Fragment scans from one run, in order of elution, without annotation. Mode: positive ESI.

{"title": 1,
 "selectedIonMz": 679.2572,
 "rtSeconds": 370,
 "peakList": [[365.1363, 1000], [337.1015, 356], [366.1405, 162], [338.1048, 122], [677.4628, 81], [245.0701, 60], [677.4200, 60], [102.0625, 57], [163.0696, 57], [490.1040, 57]]}

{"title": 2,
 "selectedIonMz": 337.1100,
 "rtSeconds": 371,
 "peakList": [[335.1253, 1000], [335.2160, 111], [189.0069, 107], [149.1264, 102], [157.1064, 102], [285.8720, 102], [279.2217, 93], [320.2264, 93], [165.1564, 89], [294.0921, 89]]}

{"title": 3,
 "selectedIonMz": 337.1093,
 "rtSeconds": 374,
 "peakList": [[337.1048, 1000], [335.1235, 214], [335.2152, 70], [331.1622, 42], [291.1244, 38], [311.1305, 35], [293.1130, 32], [221.1116, 31], [244.1434, 31], [276.0546, 30]]}

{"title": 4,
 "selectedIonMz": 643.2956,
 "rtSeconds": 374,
 "peakList": [[365.1350, 1000], [366.1377, 204], [367.1393, 94], [335.1234, 81], [628.3867, 81], [425.7148, 78], [117.0901, 75], [301.2023, 75], [324.3630, 75], [360.8105, 75]]}

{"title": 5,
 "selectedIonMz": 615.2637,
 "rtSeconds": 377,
 "peakList": [[337.1031, 1000], [227.2019, 261], [338.1082, 232], [597.4182, 169], [339.1061, 100], [471.2497, 100], [239.1675, 92], [301.1426, 89], [596.4076, 86], [337.2284, 80]]}

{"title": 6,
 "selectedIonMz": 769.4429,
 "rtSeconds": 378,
 "peakList": [[769.4322, 1000], [443.2068, 132], [469.2422, 111], [215.1237, 68], [439.1886, 68], [767.5287, 65], [105.0344, 62], [111.0453, 62], [301.0988, 59], [393.2304, 59]]}

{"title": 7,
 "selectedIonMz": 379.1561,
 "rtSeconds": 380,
 "peakList": [[379.1510, 1000], [253.0964, 90], [271.7936, 86], [364.3087, 79], [109.0993, 75], [285.1230, 75], [363.3189, 75], [272.0625, 72], [341.1683, 72], [237.1581, 68]]}

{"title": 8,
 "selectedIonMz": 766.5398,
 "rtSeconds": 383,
 "peakList": [[766.5313, 1000], [749.5084, 169], [133.0835, 81], [750.5175, 76], [407.2867, 59], [219.1284, 54], [339.1806, 49], [449.7848, 49], [512.0612, 47], [763.4196, 47]]}

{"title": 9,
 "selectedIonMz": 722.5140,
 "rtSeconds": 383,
 "peakList": [[722.5046, 1000], [705.4760, 231], [380.1540, 227], [379.1510, 220], [365.1365, 201], [177.1107, 139], [706.4843, 117], [231.1253, 114], [529.3594, 103], [641.3633, 95]]}

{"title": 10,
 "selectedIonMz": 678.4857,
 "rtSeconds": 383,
 "peakList": [[678.4802, 1000], [365.1344, 301], [661.4487, 273], [337.1035, 224], [133.0906, 184], [379.1524, 181], [121.0667, 126], [338.1158, 114], [380.1532, 114], [369.1665, 101]]}

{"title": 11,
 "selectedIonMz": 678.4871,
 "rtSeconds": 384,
 "peakList": [[678.4776, 1000], [365.1357, 351], [661.4522, 228], [337.1046, 219], [366.1370, 210], [379.1485, 139], [338.1067, 94], [247.2066, 92], [265.1656, 90], [662.4478, 80]]}

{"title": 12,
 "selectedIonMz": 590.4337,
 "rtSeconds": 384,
 "peakList": [[590.4249, 1000], [573.3993, 455], [291.2264, 159], [574.4013, 137], [335.2496, 108], [447.2551, 102], [315.1798, 89], [133.0805, 83], [581.4426, 83], [209.1141, 80]]}

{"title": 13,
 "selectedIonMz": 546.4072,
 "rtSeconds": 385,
 "peakList": [[529.3729, 1000], [403.2238, 444], [530.3786, 440], [335.2591, 243], [265.1621, 168], [404.2344, 160], [133.0837, 153], [177.1102, 149], [221.1391, 127], [291.2291, 123]]}

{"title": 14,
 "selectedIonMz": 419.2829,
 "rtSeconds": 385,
 "peakList": [[182.0930, 1000], [163.0761, 844], [243.3083, 750], [272.1769, 750], [363.0267, 750], [368.9297, 719], [323.8903, 688], [189.0367, 656], [192.1024, 656], [249.8330, 656]]}

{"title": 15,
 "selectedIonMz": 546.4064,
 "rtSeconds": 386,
 "peakList": [[529.3717, 1000], [530.3757, 285], [177.1120, 219], [403.2368, 183], [133.0857, 169], [291.2325, 133], [221.1343, 110], [292.2397, 103], [335.2666, 89], [103.0537, 74]]}

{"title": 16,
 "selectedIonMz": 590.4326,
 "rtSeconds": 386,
 "peakList": [[590.4283, 1000], [573.3989, 450], [574.4022, 201], [133.0863, 150], [177.1135, 113], [447.2621, 110], [575.4123, 96], [221.1453, 85], [448.2570, 85], [291.2281, 82]]}

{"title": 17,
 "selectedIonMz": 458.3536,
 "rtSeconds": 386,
 "peakList": [[315.1794, 1000], [441.3174, 774], [442.3256, 422], [316.1834, 273], [209.1170, 215], [121.0698, 164], [165.0954, 142], [248.2018, 138], [335.2575, 135], [227.1249, 127]]}

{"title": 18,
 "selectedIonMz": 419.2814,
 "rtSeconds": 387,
 "peakList": [[419.2775, 1000], [163.0750, 223], [105.0354, 48], [372.0184, 32], [246.1203, 31], [274.1489, 31], [325.2591, 31], [398.1348, 31], [91.0544, 30], [165.0824, 30]]}

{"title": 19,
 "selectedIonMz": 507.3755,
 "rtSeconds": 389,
 "peakList": [[507.3723, 1000], [498.8526, 547], [499.3591, 417], [505.8629, 220], [501.3313, 170], [414.7608, 140], [499.8610, 140], [133.0851, 124], [199.1235, 108], [499.4157, 104]]}

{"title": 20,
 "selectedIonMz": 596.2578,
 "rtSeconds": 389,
 "peakList": [[163.0756, 1000], [149.0614, 635], [193.0855, 441], [105.0333, 431], [164.0781, 333], [369.1338, 257], [341.1023, 201], [596.2596, 153], [342.1024, 135], [195.1402, 125]]}

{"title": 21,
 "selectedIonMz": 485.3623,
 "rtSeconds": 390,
 "peakList": [[476.8435, 1000], [477.3415, 396], [479.3193, 367], [483.8494, 325], [482.4001, 279], [479.8165, 276], [477.8432, 230], [133.0866, 208], [177.1123, 205], [465.3760, 175]]}

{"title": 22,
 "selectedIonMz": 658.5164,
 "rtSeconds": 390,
 "peakList": [[658.5111, 1000], [641.4850, 223], [642.4888, 163], [656.9224, 138], [639.4628, 117], [117.0858, 113], [331.2287, 113], [223.1524, 85], [269.1484, 85], [287.1711, 85]]}

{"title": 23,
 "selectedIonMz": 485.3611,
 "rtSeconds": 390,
 "peakList": [[476.8445, 1000], [485.3549, 993], [477.3475, 471], [479.3229, 349], [482.4010, 322], [483.4081, 228], [477.8444, 224], [483.8568, 190], [384.2342, 171], [133.0850, 154]]}

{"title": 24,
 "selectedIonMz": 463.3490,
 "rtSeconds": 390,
 "peakList": [[454.8289, 1000], [455.3323, 401], [457.3076, 324], [461.8370, 198], [457.8118, 151], [362.2265, 126], [433.3132, 97], [362.7214, 88], [177.1133, 86], [437.2330, 86]]}

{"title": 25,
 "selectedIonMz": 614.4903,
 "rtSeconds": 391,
 "peakList": [[614.4837, 1000], [612.4686, 383], [598.4609, 312], [597.4567, 300], [221.1353, 158], [315.2898, 133], [415.2561, 133], [337.1154, 108], [131.0729, 100], [365.1404, 100]]}

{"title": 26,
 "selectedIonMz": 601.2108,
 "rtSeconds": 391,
 "peakList": [[601.2038, 1000], [365.1309, 50], [594.4265, 37], [593.9161, 34], [503.3245, 32], [598.4702, 30], [233.0785, 29], [133.0849, 28], [105.0334, 26], [518.3779, 23]]}

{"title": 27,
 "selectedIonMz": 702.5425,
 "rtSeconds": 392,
 "peakList": [[702.5336, 1000], [685.5111, 157], [365.1334, 99], [687.4851, 57], [493.3138, 46], [309.2190, 44], [167.1040, 42], [344.2011, 42], [503.3084, 42], [686.4147, 42]]}

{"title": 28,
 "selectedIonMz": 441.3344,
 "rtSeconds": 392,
 "peakList": [[432.8154, 1000], [435.2926, 364], [433.3156, 339], [439.8301, 276], [435.7966, 254], [351.1994, 226], [433.8197, 208], [421.3464, 194], [133.0857, 187], [348.7177, 184]]}

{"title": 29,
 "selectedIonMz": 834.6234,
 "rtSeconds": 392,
 "peakList": [[834.6138, 1000], [817.6034, 70], [635.3727, 51], [133.0807, 47], [626.7189, 40], [143.0852, 38], [547.3129, 38], [121.1018, 37], [819.5869, 37], [421.3576, 36]]}

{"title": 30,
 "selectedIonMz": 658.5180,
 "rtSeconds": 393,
 "peakList": [[658.5104, 1000], [641.4811, 402], [642.4822, 166], [133.0868, 102], [315.2886, 81], [459.2928, 65], [221.1384, 63], [553.4183, 63], [365.1274, 62], [397.2348, 62]]}

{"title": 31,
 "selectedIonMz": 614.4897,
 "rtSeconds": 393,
 "peakList": [[614.4857, 1000], [597.4533, 507], [415.2491, 164], [598.4629, 152], [133.0860, 142], [221.1418, 112], [599.4667, 109], [183.2124, 104], [177.1117, 99], [265.1672, 82]]}

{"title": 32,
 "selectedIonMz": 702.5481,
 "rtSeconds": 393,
 "peakList": [[685.5090, 1000], [686.5079, 373], [687.5067, 288], [365.1342, 280], [457.0924, 229], [503.3174, 229], [271.2517, 212], [184.8887, 203], [265.1678, 203], [283.2696, 203]]}

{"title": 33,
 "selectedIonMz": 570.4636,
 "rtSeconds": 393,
 "peakList": [[570.4556, 1000], [553.4299, 822], [554.4337, 361], [133.0865, 238], [113.1292, 204], [568.8735, 156], [371.2292, 145], [265.1656, 141], [221.1364, 138], [271.2664, 126]]}

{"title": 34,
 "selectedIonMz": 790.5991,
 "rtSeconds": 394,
 "peakList": [[790.5880, 1000], [773.5627, 152], [774.5520, 78], [309.1852, 68], [569.2737, 65], [707.4831, 44], [315.3040, 43], [233.0672, 41], [302.2768, 41], [615.9553, 41]]}

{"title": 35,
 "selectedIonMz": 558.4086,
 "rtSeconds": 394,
 "peakList": [[558.4033, 1000], [549.8910, 223], [133.0859, 172], [177.1144, 109], [550.3945, 105], [556.4495, 105], [550.8897, 85], [271.2566, 73], [552.8856, 73], [102.0648, 69]]}

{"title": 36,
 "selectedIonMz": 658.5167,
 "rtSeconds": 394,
 "peakList": [[658.5104, 1000], [641.4854, 292], [561.3988, 203], [642.4891, 157], [562.4177, 94], [221.1342, 74], [277.0999, 58], [133.0857, 55], [597.4642, 54], [315.2883, 48]]}

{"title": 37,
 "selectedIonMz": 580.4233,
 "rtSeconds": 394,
 "peakList": [[580.4178, 1000], [133.0859, 322], [571.9053, 215], [460.2264, 141], [574.3767, 129], [362.1253, 123], [124.0796, 114], [177.1077, 104], [577.4017, 95], [105.0325, 89]]}

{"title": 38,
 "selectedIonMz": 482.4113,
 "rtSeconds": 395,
 "peakList": [[465.3778, 1000], [283.1756, 431], [466.3828, 358], [482.4049, 347], [384.7407, 191], [177.1121, 154], [467.3841, 136], [133.0883, 130], [463.3741, 110], [271.2642, 97]]}

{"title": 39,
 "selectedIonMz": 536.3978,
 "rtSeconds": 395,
 "peakList": [[536.3928, 1000], [527.8765, 317], [528.3783, 294], [528.8831, 149], [133.0863, 95], [530.3511, 93], [177.1132, 80], [533.4024, 76], [530.8542, 63], [437.2785, 61]]}

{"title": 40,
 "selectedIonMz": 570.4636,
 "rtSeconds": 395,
 "peakList": [[570.4561, 1000], [553.4297, 645], [554.4274, 214], [371.2300, 209], [265.1688, 126], [177.1176, 109], [271.2626, 88], [161.1165, 80], [133.0861, 71], [555.4380, 68]]}

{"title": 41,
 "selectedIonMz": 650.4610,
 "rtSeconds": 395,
 "peakList": [[650.4521, 1000], [337.1024, 194], [648.4742, 91], [338.1003, 87], [309.1667, 72], [168.1080, 61], [188.1034, 61], [157.1016, 59], [177.1094, 59], [647.4960, 57]]}

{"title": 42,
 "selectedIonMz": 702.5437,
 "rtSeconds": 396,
 "peakList": [[702.5383, 1000], [685.5067, 252], [605.4222, 110], [686.5171, 99], [177.1124, 67], [133.0856, 59], [221.1426, 54], [606.4408, 54], [587.4174, 41], [598.4559, 41]]}

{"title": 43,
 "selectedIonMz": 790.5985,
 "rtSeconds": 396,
 "peakList": [[790.5892, 1000], [694.4881, 71], [773.5620, 71], [774.5601, 64], [133.0876, 60], [221.1387, 59], [693.4785, 55], [709.4442, 45], [177.1112, 41], [345.2126, 36]]}

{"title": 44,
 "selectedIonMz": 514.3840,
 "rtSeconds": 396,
 "peakList": [[512.4146, 1000], [495.3893, 305], [505.8628, 277], [506.3632, 162], [506.8705, 148], [133.0850, 135], [508.3400, 97], [177.1144, 77], [496.3925, 73], [507.3664, 65]]}

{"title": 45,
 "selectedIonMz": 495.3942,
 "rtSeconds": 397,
 "peakList": [[133.0862, 1000], [177.1115, 563], [327.1987, 355], [486.8329, 330], [257.2438, 289], [301.2699, 226], [166.0879, 208], [309.1886, 195], [271.2630, 192], [221.1378, 186]]}

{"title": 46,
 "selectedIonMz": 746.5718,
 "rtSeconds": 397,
 "peakList": [[746.5615, 1000], [729.5352, 151], [730.5325, 103], [649.4531, 81], [177.1108, 65], [631.4301, 38], [283.2695, 34], [650.4618, 33], [233.0821, 32], [743.4385, 32]]}

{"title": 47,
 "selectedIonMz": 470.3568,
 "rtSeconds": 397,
 "peakList": [[451.3636, 1000], [452.3643, 420], [283.1736, 355], [177.1129, 354], [133.0862, 295], [257.2477, 158], [468.3870, 143], [362.2233, 117], [221.1380, 115], [213.2200, 102]]}

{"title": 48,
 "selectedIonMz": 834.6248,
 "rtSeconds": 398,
 "peakList": [[834.6125, 1000], [737.5056, 81], [817.5883, 71], [818.5779, 43], [738.5121, 42], [819.5919, 30], [635.3789, 22], [353.2225, 20], [236.9927, 19], [719.4913, 19]]}

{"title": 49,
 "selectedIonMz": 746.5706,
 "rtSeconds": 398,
 "peakList": [[746.5636, 1000], [729.5333, 113], [221.1372, 42], [547.3301, 35], [177.1106, 29], [730.5444, 28], [266.1687, 24], [413.1877, 24], [649.4590, 22], [419.2009, 21]]}

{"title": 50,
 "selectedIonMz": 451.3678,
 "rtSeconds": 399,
 "peakList": [[442.2968, 1000], [451.3624, 878], [442.8040, 518], [351.1996, 412], [133.0863, 385], [439.8273, 350], [351.7028, 271], [283.1765, 260], [443.3037, 230], [448.8369, 211]]}

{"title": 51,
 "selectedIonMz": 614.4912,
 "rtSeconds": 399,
 "peakList": [[614.4823, 1000], [597.4569, 542], [598.4578, 191], [415.2558, 104], [133.0863, 71], [265.1633, 71], [599.4611, 66], [221.1387, 51], [177.1098, 45], [309.1947, 43]]}

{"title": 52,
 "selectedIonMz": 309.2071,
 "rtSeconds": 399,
 "peakList": [[221.1510, 1000], [250.1724, 690], [169.9920, 571], [193.1951, 548], [307.2149, 524], [127.1325, 500], [214.8728, 500], [126.1257, 476], [163.0804, 476], [98.0632, 452]]}

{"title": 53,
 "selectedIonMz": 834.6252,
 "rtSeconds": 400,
 "peakList": [[834.6152, 1000], [817.5851, 94], [133.0839, 55], [117.0894, 32], [353.2234, 28], [211.0490, 26], [355.2165, 24], [544.3670, 24], [711.6491, 24], [635.3815, 23]]}

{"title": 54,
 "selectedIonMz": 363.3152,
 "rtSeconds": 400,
 "peakList": [[195.1219, 1000], [133.0861, 688], [177.1123, 510], [274.1715, 292], [163.0728, 240], [177.1661, 240], [107.0694, 229], [196.1522, 229], [113.8683, 219], [188.1003, 219]]}

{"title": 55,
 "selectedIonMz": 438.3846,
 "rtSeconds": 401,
 "peakList": [[421.3519, 1000], [239.1477, 647], [422.3516, 212], [133.0842, 151], [177.1117, 139], [240.1521, 102], [183.2120, 93], [271.2598, 86], [417.2569, 61], [155.1016, 55]]}

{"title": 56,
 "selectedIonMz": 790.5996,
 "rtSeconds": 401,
 "peakList": [[790.5883, 1000], [773.5570, 91], [774.5685, 82], [133.0865, 68], [221.1366, 46], [177.1117, 34], [134.0893, 32], [447.3677, 28], [591.3593, 25], [465.3709, 24]]}

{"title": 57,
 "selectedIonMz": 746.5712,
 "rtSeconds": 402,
 "peakList": [[746.5618, 1000], [729.5349, 116], [730.5339, 65], [133.0844, 45], [731.5314, 42], [177.1117, 39], [315.2855, 36], [221.1373, 31], [271.2599, 29], [283.2711, 29]]}

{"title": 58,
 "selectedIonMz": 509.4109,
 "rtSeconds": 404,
 "peakList": [[327.2004, 1000], [133.0857, 995], [509.4035, 699], [177.1118, 567], [328.2046, 274], [221.1359, 249], [283.1738, 218], [465.3756, 152], [239.1484, 149], [271.2661, 147]]}

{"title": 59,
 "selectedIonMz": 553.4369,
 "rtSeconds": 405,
 "peakList": [[371.2295, 1000], [133.0858, 628], [177.1122, 585], [221.1374, 479], [183.2126, 335], [265.1611, 319], [372.2320, 287], [178.1155, 255], [239.1527, 218], [327.2032, 181]]}

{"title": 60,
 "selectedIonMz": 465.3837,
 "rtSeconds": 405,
 "peakList": [[283.1740, 1000], [133.0851, 488], [177.1129, 198], [183.2121, 169], [284.1804, 142], [221.1326, 103], [271.2605, 95], [195.1239, 92], [375.2152, 90], [178.1160, 77]]}

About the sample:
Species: Homo sapiens
Acquired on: maXis
Study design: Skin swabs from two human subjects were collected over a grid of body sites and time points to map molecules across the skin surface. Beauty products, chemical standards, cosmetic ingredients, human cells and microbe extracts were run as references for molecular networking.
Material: skin swab
Project: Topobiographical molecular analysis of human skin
